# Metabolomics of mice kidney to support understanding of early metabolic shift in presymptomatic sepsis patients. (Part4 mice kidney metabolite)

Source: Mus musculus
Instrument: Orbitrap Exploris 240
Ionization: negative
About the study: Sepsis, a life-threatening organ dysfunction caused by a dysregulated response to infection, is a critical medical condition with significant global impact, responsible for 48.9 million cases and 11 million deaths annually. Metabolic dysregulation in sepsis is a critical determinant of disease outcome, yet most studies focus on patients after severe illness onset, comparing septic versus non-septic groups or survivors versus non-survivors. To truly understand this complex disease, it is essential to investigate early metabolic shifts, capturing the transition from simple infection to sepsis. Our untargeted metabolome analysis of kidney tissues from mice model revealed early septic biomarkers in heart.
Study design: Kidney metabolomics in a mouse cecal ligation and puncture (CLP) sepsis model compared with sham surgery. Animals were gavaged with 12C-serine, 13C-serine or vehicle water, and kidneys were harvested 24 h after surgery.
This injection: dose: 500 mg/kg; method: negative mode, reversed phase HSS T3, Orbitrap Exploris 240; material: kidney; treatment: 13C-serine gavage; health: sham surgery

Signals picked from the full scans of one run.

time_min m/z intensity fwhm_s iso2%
1.82 198.994 1.0e5 2 -
1.82 278.910 8.0e4 4 -
1.82 374.987 7.9e4 4 -
1.82 276.913 7.2e4 4 -
1.82 158.908 6.3e4 9 -
1.82 143.952 5.8e4 6 -
1.82 185.947 5.7e4 7 -
1.82 409.904 4.4e4 3 -
1.83 446.061 3.1e5 3 -
1.83 251.973 2.8e5 3 -
1.83 250.965 2.8e5 3 -
1.83 322.039 2.3e5 2 -
1.83 330.072 2.0e5 3 -
1.83 349.119 1.2e5 3 -
1.83 241.945 1.1e5 3 -
1.83 653.940 1.1e5 3 -
1.83 373.927 1.1e5 3 -
1.83 286.062 1.1e5 3 -
1.83 252.962 9.9e4 3 -
1.83 278.049 9.6e4 3 -
1.83 208.972 8.8e4 3 -
1.83 303.005 8.7e4 3 -
1.83 253.971 8.6e4 3 -
1.83 307.000 8.2e4 3 -
1.83 242.015 8.0e4 3 -
1.83 258.999 7.9e4 3 -
1.83 324.036 7.7e4 3 -
1.83 205.968 7.1e4 3 -
1.83 243.942 7.1e4 3 -
1.83 345.045 7.0e4 3 -
1.83 299.136 6.9e4 3 -
1.83 436.032 6.9e4 3 -
1.83 154.947 6.8e4 56 -
1.83 349.058 6.7e4 3 -
1.83 232.041 6.4e4 3 -
1.83 273.972 6.4e4 3 -
1.83 89.941 5.9e4 3 -
1.83 87.925 5.1e4 4 -
1.83 378.929 4.9e4 3 -
1.83 284.992 4.9e4 3 -
1.83 269.014 4.8e4 3 -
1.83 417.938 4.6e4 3 -
1.83 146.931 4.5e4 13 -
1.83 268.014 4.4e4 3 -
1.83 259.015 4.4e4 3 -
1.83 234.007 4.3e4 2 -
1.83 264.951 4.1e4 3 -
1.83 116.072 4.0e4 3 -
1.83 458.011 4.0e4 3 -
1.84 318.953 1.0e5 4 -
1.84 349.868 6.6e4 13 -
1.84 319.961 5.9e4 3 -
1.84 329.989 4.9e4 3 -
1.84 407.932 4.7e4 3 -
1.85 276.139 7.2e4 3 -
1.85 213.918 5.9e4 5 -
1.88 101.941 1.2e5 26 -
1.88 456.023 4.6e4 3 -
1.89 116.929 2.2e5 7 -
1.89 511.792 9.1e4 14 -
1.89 352.853 4.8e4 5 -
1.90 304.869 1.8e5 29 -
1.90 348.026 1.7e5 3 -
1.90 303.029 6.7e4 3 -
1.90 257.914 5.7e4 27 -
1.90 305.029 5.5e4 3 -
1.91 327.969 2.6e5 3 -
1.91 329.966 1.5e5 3 -
1.91 337.997 1.5e5 3 31
1.91 272.173 1.4e5 3 -
1.91 157.872 1.4e5 8 -
1.91 239.903 1.0e5 14 -
1.91 173.093 9.8e4 3 -
1.91 336.859 9.7e4 14 -
1.91 291.992 4.6e4 3 -
1.91 193.877 4.3e4 4 -
1.92 180.973 9.3e4 28 -
1.92 172.868 8.6e4 17 -
1.92 339.838 7.0e4 8 -
1.92 185.845 6.9e4 4 -
1.92 240.855 5.7e4 3 -
1.94 155.874 2.0e5 8 -
1.94 272.958 1.8e5 3 -
1.94 164.836 1.7e5 4 -
1.94 229.874 1.7e5 13 -
1.94 126.881 1.6e5 4 -
1.94 258.978 1.6e5 3 -
1.94 304.984 1.5e5 3 -
1.94 170.871 1.4e5 6 -
1.94 128.035 1.4e5 3 -
1.94 136.863 1.4e5 8 -
1.94 305.992 1.2e5 3 -
1.94 183.848 1.2e5 4 -
1.94 136.910 1.1e5 16 -
1.94 187.861 1.0e5 4 -
1.94 170.833 1.0e5 8 -
1.94 128.878 9.7e4 10 -
1.94 256.955 9.0e4 8 -
1.94 284.926 8.7e4 3 -
1.94 134.988 8.6e4 27 -
1.94 463.923 8.0e4 3 -
1.94 238.858 7.6e4 4 -
1.94 262.929 7.3e4 3 -
1.94 285.121 6.6e4 4 -
1.94 189.858 6.5e4 4 -
1.94 168.836 6.3e4 11 -
1.94 320.903 6.2e4 3 -
1.94 172.830 6.2e4 10 -
1.94 295.963 6.0e4 3 -
1.94 322.900 5.8e4 3 -
1.94 286.923 5.6e4 3 -
1.94 294.955 5.2e4 3 -
1.94 228.968 5.0e4 3 -
1.94 626.856 4.4e4 3 -
1.94 248.950 4.3e4 3 -
1.94 210.950 4.0e4 10 -
1.95 219.845 2.5e5 13 -
1.95 221.842 1.5e5 13 -
1.95 195.811 1.4e5 12 -
1.95 116.035 5.6e4 3 -
1.95 333.121 5.5e4 3 -
1.95 250.929 4.4e4 3 -
1.96 197.808 1.8e5 14 -
1.96 257.819 1.3e5 13 -
1.96 255.822 1.2e5 13 -
1.96 243.900 9.5e4 3 -
1.96 244.167 8.9e4 3 -
1.96 199.805 8.1e4 12 -
1.96 265.851 5.2e4 12 -
1.96 259.816 4.6e4 11 -
1.97 100.934 2.9e5 7 -
1.97 163.847 2.2e5 13 -
1.97 129.936 2.1e5 7 -
1.97 119.035 1.1e5 3 -
1.97 144.923 8.8e4 8 -
1.97 173.926 8.3e4 7 -
1.97 261.109 7.4e4 4 -
1.97 85.947 6.3e4 7 -
1.97 119.908 5.4e4 7 -
1.97 353.913 4.8e4 4 -
1.97 245.897 4.5e4 3 -
1.97 355.910 4.5e4 4 -
1.98 293.885 8.8e4 7 -
1.98 265.890 7.9e4 7 -
1.98 303.913 6.7e4 12 -
1.98 248.904 6.5e4 13 -
1.98 102.934 6.3e4 10 -
1.98 221.947 5.0e4 14 -
1.98 125.899 4.6e4 25 -
1.98 321.930 4.2e4 3 -
2.00 219.863 1.5e5 12 -
2.00 153.913 1.1e5 12 -
2.00 238.875 1.1e5 12 -
2.00 213.873 9.2e4 7 -
2.00 123.878 9.1e4 13 -
2.00 656.715 5.0e4 6 -
2.00 240.872 4.4e4 7 -
2.00 145.881 4.4e4 8 -
2.01 231.871 6.7e4 12 -
2.01 230.843 5.5e4 12 -
2.02 180.900 1.3e5 14 -
2.02 223.902 8.5e4 14 -
2.02 465.787 7.8e4 14 -
2.02 494.790 4.9e4 13 -
2.02 285.853 4.7e4 7 -
2.02 182.897 4.5e4 26 -
2.02 220.909 4.4e4 13 -
2.03 161.850 2.6e5 8 -
2.03 209.834 1.9e5 10 -
2.03 187.874 1.8e5 7 -
2.03 199.899 1.4e5 12 -
2.03 123.902 1.4e5 25 -
2.03 189.870 1.2e5 8 -
2.03 228.846 8.6e4 12 -
2.03 165.844 8.4e4 9 -
2.03 143.884 7.3e4 8 -
2.03 283.856 7.0e4 12 -
2.03 210.879 6.1e4 7 -
2.03 226.901 5.7e4 12 -
2.03 275.919 5.5e4 7 -
2.03 169.907 4.8e4 12 -
2.03 242.887 4.6e4 7 -
2.05 338.859 5.3e4 12 -
2.05 252.916 4.6e4 12 -
2.05 171.879 4.3e4 9 -
2.07 201.957 1.9e5 2 -
2.07 99.926 1.3e5 4 -
2.07 157.968 1.2e5 2 -
2.07 172.947 5.1e4 6 -
2.07 127.957 4.9e4 4 -
2.08 155.952 2.8e5 4 -
2.08 92.034 1.2e5 4 -
2.08 432.917 4.2e4 4 -
2.10 268.978 3.2e5 4 5
2.10 229.952 3.1e5 5 14
2.10 187.978 2.8e5 4 -
2.10 144.959 2.2e5 4 -
2.10 183.947 2.0e5 4 -
2.10 203.014 1.8e5 4 -
2.10 229.972 1.8e5 5 -
2.10 227.973 1.7e5 4 -
2.10 332.900 1.7e5 5 24
2.10 221.012 1.7e5 3 -
2.10 185.963 1.6e5 4 -
2.10 87.009 1.5e5 4 -
2.10 71.014 1.4e5 4 -
2.10 233.947 1.4e5 10 -
2.10 234.976 1.3e5 4 -
2.10 420.916 1.3e5 5 -
2.10 376.926 1.2e5 4 -
2.10 464.942 1.1e5 4 -
2.10 201.038 1.1e5 4 -
2.10 375.918 8.7e4 4 -
2.10 115.021 8.5e4 6 -
2.10 188.921 7.5e4 6 -
2.10 196.957 6.9e4 6 -
2.10 390.906 6.8e4 4 -
2.10 267.944 6.7e4 6 -
2.10 189.957 6.6e4 9 -
2.10 240.984 6.4e4 4 -
2.10 218.982 5.2e4 4 -
2.10 322.871 5.0e4 5 -
2.10 133.014 4.6e4 6 -
2.10 455.947 4.2e4 4 -
2.10 267.982 4.2e4 4 -
2.10 191.020 4.1e4 8 -
2.10 236.971 4.0e4 4 -
2.11 188.949 2.9e5 4 -
2.11 242.979 8.9e4 4 -
2.11 535.829 6.3e4 5 -
2.11 143.952 5.5e4 7 -
2.11 323.007 5.1e4 3 -
2.11 273.900 4.9e4 9 -
2.11 214.897 4.4e4 6 -
2.12 179.928 8.3e4 9 -
2.13 346.880 1.8e5 7 -
2.13 377.898 9.4e4 7 -
2.13 392.885 7.4e4 6 -
2.13 367.869 6.9e4 6 -
2.15 262.909 1.1e5 6 -
2.15 334.880 8.8e4 5 -
2.15 260.909 7.5e4 6 -
2.15 259.910 6.4e4 6 -
2.15 339.838 6.0e4 7 -
2.15 225.915 5.4e4 11 -
2.15 256.911 5.0e4 9 -
2.15 210.884 4.2e4 4 -
2.16 134.865 3.3e5 8 -
2.16 160.842 2.2e5 6 -
2.16 162.839 2.1e5 6 -
2.16 223.918 1.7e5 9 -
2.16 244.130 1.4e5 4 -
2.16 169.899 7.8e4 11 -
2.16 164.836 7.3e4 9 -
2.16 379.877 6.5e4 6 -
2.16 183.848 5.9e4 5 -
2.16 171.896 5.4e4 11 -
2.16 369.848 5.4e4 6 -
2.16 187.861 4.5e4 6 -
2.16 422.896 4.2e4 6 -
2.18 213.889 2.8e5 12 -
2.18 215.886 2.0e5 12 17
2.19 146.046 4.4e4 4 -
2.20 173.093 4.7e4 4 -
2.21 341.984 1.0e5 4 63
2.21 352.013 5.8e4 4 -
2.21 362.042 4.4e4 4 -
2.24 201.957 1.6e5 4 -
2.24 157.968 9.6e4 4 -
2.24 173.963 8.8e4 5 -
2.24 99.926 5.1e4 5 -
2.25 116.929 2.4e5 11 -
2.25 101.934 4.0e4 4 -
2.31 102.934 7.5e4 20 -
2.32 155.874 2.4e5 6 -
2.32 157.872 1.7e5 6 -
2.32 237.055 1.3e5 4 -
2.32 183.848 5.0e4 5 -
2.34 134.865 3.0e5 5 -
2.34 282.937 3.0e5 4 -
2.34 451.905 2.6e5 3 8
2.34 160.842 2.6e5 5 -
2.34 272.909 2.5e5 4 -
2.34 162.839 2.4e5 5 -
2.34 442.017 2.2e5 3 -
2.34 360.953 2.1e5 4 -
2.34 348.859 2.1e5 20 -
2.34 293.975 2.0e5 4 -
2.34 274.906 1.7e5 4 -
2.34 248.976 1.6e5 4 -
2.34 510.005 1.4e5 3 -
2.34 283.946 1.3e5 4 -
2.34 326.964 1.3e5 3 -
2.34 336.992 1.3e5 3 -
2.34 301.982 1.2e5 4 -
2.34 310.882 1.2e5 4 -
2.34 308.885 1.2e5 4 -
2.34 614.838 1.1e5 4 -
2.34 352.022 1.1e5 3 -
2.34 385.983 1.1e5 3 -
2.34 126.881 1.0e5 6 -
2.34 290.987 1.0e5 3 -
2.34 284.934 1.0e5 4 -
2.34 273.917 9.0e4 3 -
2.34 233.953 8.8e4 2 -
2.34 406.959 8.6e4 4 -
2.34 238.948 8.1e4 4 -
2.34 338.971 7.7e4 4 -
2.34 223.924 7.6e4 3 -
2.34 158.908 7.1e4 7 -
2.34 164.836 7.0e4 5 -
2.34 187.861 6.5e4 4 -
2.34 128.878 6.4e4 5 -
2.34 305.944 6.0e4 4 -
2.34 410.901 5.7e4 4 -
2.34 405.899 5.5e4 4 -
2.34 185.947 5.3e4 4 -
2.34 213.918 5.3e4 5 -
2.34 328.960 5.3e4 3 -
2.34 290.971 5.1e4 4 -
2.34 717.884 5.1e4 2 -
2.34 172.830 5.0e4 7 -
2.34 285.942 4.7e4 4 -
2.34 157.931 4.6e4 5 -
2.34 404.980 4.6e4 3 -
2.34 294.962 4.4e4 4 -
2.34 439.904 4.4e4 4 -
2.34 312.879 4.4e4 4 -
2.35 350.925 1.0e5 4 -
2.35 274.859 8.0e4 20 -
2.35 168.836 5.2e4 8 -
2.35 203.889 4.6e4 8 -
2.36 170.833 6.7e4 7 -
2.37 116.929 2.5e5 5 -
2.40 285.874 8.4e4 4 -
2.40 295.903 8.2e4 4 -
2.40 115.004 7.6e4 4 -
2.40 287.871 5.8e4 4 -
2.40 71.014 4.4e4 5 -
2.40 277.937 4.2e4 5 -
2.41 305.932 6.8e4 4 -
2.42 116.929 2.8e5 4 -
2.42 144.923 2.3e5 5 -
2.42 201.957 1.2e5 6 -
2.42 85.947 1.2e5 5 -
2.42 119.908 1.1e5 5 -
2.42 101.934 9.7e4 5 -
2.42 134.895 7.3e4 3 -
2.42 115.921 6.9e4 5 -
2.42 157.968 6.9e4 4 -
2.42 99.926 5.3e4 5 -
2.42 121.904 4.3e4 5 -
2.44 147.030 4.4e4 5 -
2.46 102.934 7.4e4 9 -
2.48 134.865 3.0e5 7 -
2.48 157.872 1.6e5 7 -
2.48 180.900 1.2e5 28 -
2.48 136.863 1.2e5 7 -
2.48 258.182 7.0e4 5 -
2.48 159.869 4.6e4 9 -
2.48 344.866 4.1e4 28 -
2.49 155.874 2.6e5 7 -
2.49 219.845 2.4e5 29 -
2.49 229.874 1.9e5 110 -
2.49 231.871 7.9e4 17 -
2.49 256.956 6.2e4 9 -
2.49 208.918 6.0e4 5 -
2.49 210.916 4.9e4 4 -
2.49 181.995 4.6e4 4 -
2.51 209.834 2.5e5 11 -
2.51 197.808 2.2e5 7 -
2.51 195.811 1.7e5 7 -
2.51 221.842 1.6e5 29 -
2.52 143.884 1.1e5 17 -
2.52 228.846 1.1e5 12 -
2.52 199.805 1.1e5 6 -
2.52 265.851 5.3e4 26 -
2.52 285.853 4.7e4 17 -
2.52 179.842 4.0e4 17 -
2.53 163.847 2.8e5 10 -
2.53 161.850 2.8e5 15 -
2.53 230.843 6.9e4 10 -
2.53 203.844 4.2e4 11 -
2.54 238.875 1.5e5 16 -
2.54 123.878 1.1e5 29 -
2.54 240.872 5.9e4 14 -
2.55 165.844 9.1e4 11 -
2.55 283.856 8.3e4 9 -
2.55 171.947 7.6e4 5 -
2.55 119.908 7.4e4 5 -
2.55 210.879 6.2e4 16 -
2.55 157.863 4.8e4 17 -
2.57 171.879 5.0e4 11 -
2.58 116.929 2.8e5 11 -
2.58 656.715 6.8e4 14 -
2.58 145.941 4.6e4 84 -
2.59 123.902 1.6e5 31 -
2.63 228.968 3.3e5 5 -
2.63 292.871 2.7e5 4 11
2.63 381.943 2.1e5 4 -
